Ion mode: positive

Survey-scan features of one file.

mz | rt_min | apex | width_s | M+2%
713.680 | 17.10 | 2.6e1 | 7 | -
158.969 | 17.10 | 1.1e1 | 7 | -
617.581 | 17.11 | 5.3e1 | 10 | -
357.270 | 17.11 | 4.3e1 | 10 | -
641.592 | 17.11 | 3.7e1 | 3 | -
714.646 | 17.11 | 3.6e1 | 4 | -
217.107 | 17.11 | 3.4e1 | 4 | -
535.507 | 17.11 | 3.0e1 | 8 | -
521.484 | 17.11 | 2.9e1 | 11 | -
742.703 | 17.11 | 2.7e1 | 4 | -
129.994 | 17.11 | 2.5e1 | 5 | -
533.499 | 17.11 | 2.2e1 | 4 | -
511.497 | 17.11 | 2.0e1 | 5 | -
663.666 | 17.12 | 5.0e1 | 5 | -
587.531 | 17.12 | 4.5e1 | 4 | -
734.734 | 17.12 | 3.8e1 | 4 | -
547.500 | 17.12 | 3.1e1 | 3 | -
473.353 | 17.12 | 2.9e1 | 8 | -
102.092 | 17.12 | 2.7e1 | 14 | -
735.516 | 17.12 | 1.6e1 | 3 | -
215.133 | 17.12 | 1.2e1 | 4 | -
441.306 | 17.12 | 4.6e1 | 3 | -
560.520 | 17.12 | 4.4e1 | 18 | -
391.288 | 17.12 | 3.4e1 | 8 | -
509.485 | 17.12 | 2.6e1 | 11 | -
273.168 | 17.12 | 2.2e1 | 5 | -
492.457 | 17.12 | 2.1e1 | 4 | -
677.488 | 17.12 | 1.8e1 | 4 | -
470.476 | 17.12 | 1.8e1 | 4 | -
799.724 | 17.12 | 1.6e1 | 5 | -
457.324 | 17.12 | 1.5e1 | 4 | -
105.960 | 17.12 | 1.4e1 | 3 | -
651.653 | 17.13 | 5.0e1 | 7 | -
699.650 | 17.13 | 3.5e1 | 5 | -
506.469 | 17.13 | 2.7e1 | 5 | -
513.537 | 17.13 | 1.3e1 | 11 | -
666.674 | 17.14 | 5.3e1 | 8 | -
712.673 | 17.14 | 4.4e1 | 7 | -
643.593 | 17.14 | 4.2e1 | 19 | -
539.549 | 17.14 | 2.8e1 | 6 | -
438.396 | 17.14 | 2.5e1 | 8 | -
265.967 | 17.14 | 2.1e1 | 5 | -
500.528 | 17.14 | 1.7e1 | 9 | -
490.443 | 17.14 | 1.4e1 | 5 | -
658.638 | 17.15 | 4.0e1 | 4 | -
732.727 | 17.15 | 3.7e1 | 5 | -
399.313 | 17.15 | 3.5e1 | 7 | -
640.581 | 17.15 | 3.2e1 | 4 | -
445.329 | 17.15 | 3.0e1 | 5 | -
371.278 | 17.15 | 2.8e1 | 5 | -
544.483 | 17.15 | 2.3e1 | 4 | -
731.503 | 17.16 | 2.7e1 | 4 | -
1347.900 | 17.16 | 1.3e1 | 3 | -
536.522 | 17.17 | 5.0e1 | 4 | -
702.689 | 17.17 | 4.7e1 | 8 | -
589.543 | 17.17 | 4.6e1 | 3 | -
561.517 | 17.17 | 4.0e1 | 12 | -
586.531 | 17.17 | 4.0e1 | 8 | -
611.640 | 17.17 | 3.9e1 | 7 | -
522.501 | 17.17 | 3.7e1 | 5 | -
445.321 | 17.17 | 3.6e1 | 14 | -
555.579 | 17.17 | 3.4e1 | 4 | -
532.487 | 17.17 | 3.0e1 | 8 | -
507.475 | 17.17 | 2.5e1 | 4 | -
681.483 | 17.17 | 4.5e1 | 7 | -
686.646 | 17.17 | 4.2e1 | 3 | -
844.645 | 17.17 | 3.9e1 | 8 | -
599.531 | 17.17 | 3.4e1 | 5 | -
519.462 | 17.17 | 2.5e1 | 4 | -
834.646 | 17.17 | 1.9e1 | 4 | -
158.973 | 17.17 | 1.1e1 | 5 | -
574.537 | 17.18 | 5.0e1 | 9 | -
419.321 | 17.18 | 4.5e1 | 12 | -
625.661 | 17.18 | 2.5e1 | 5 | -
504.443 | 17.18 | 1.5e1 | 5 | -
626.564 | 17.19 | 4.8e1 | 14 | -
600.557 | 17.19 | 4.2e1 | 2 | -
559.503 | 17.19 | 3.4e1 | 10 | -
506.480 | 17.19 | 2.8e1 | 4 | -
746.552 | 17.19 | 2.8e1 | 4 | -
520.494 | 17.19 | 2.7e1 | 6 | -
575.431 | 17.19 | 2.0e1 | 3 | -
567.571 | 17.20 | 5.2e1 | 16 | -
685.644 | 17.20 | 3.9e1 | 4 | -
573.509 | 17.20 | 3.9e1 | 4 | -
744.512 | 17.20 | 3.6e1 | 8 | -
703.575 | 17.20 | 3.5e1 | 4 | -
406.332 | 17.20 | 3.2e1 | 11 | -
480.446 | 17.20 | 2.5e1 | 4 | -
739.691 | 17.20 | 1.9e1 | 4 | -
410.352 | 17.20 | 1.4e1 | 6 | -
677.656 | 17.21 | 4.8e1 | 3 | -
670.627 | 17.21 | 4.6e1 | 26 | -
643.588 | 17.21 | 4.1e1 | 2 | -
551.534 | 17.21 | 3.9e1 | 4 | -
553.559 | 17.21 | 3.8e1 | 4 | -
494.469 | 17.21 | 2.8e1 | 7 | -
129.994 | 17.21 | 2.5e1 | 4 | -
727.691 | 17.21 | 1.6e1 | 6 | -
633.606 | 17.22 | 5.3e1 | 4 | -
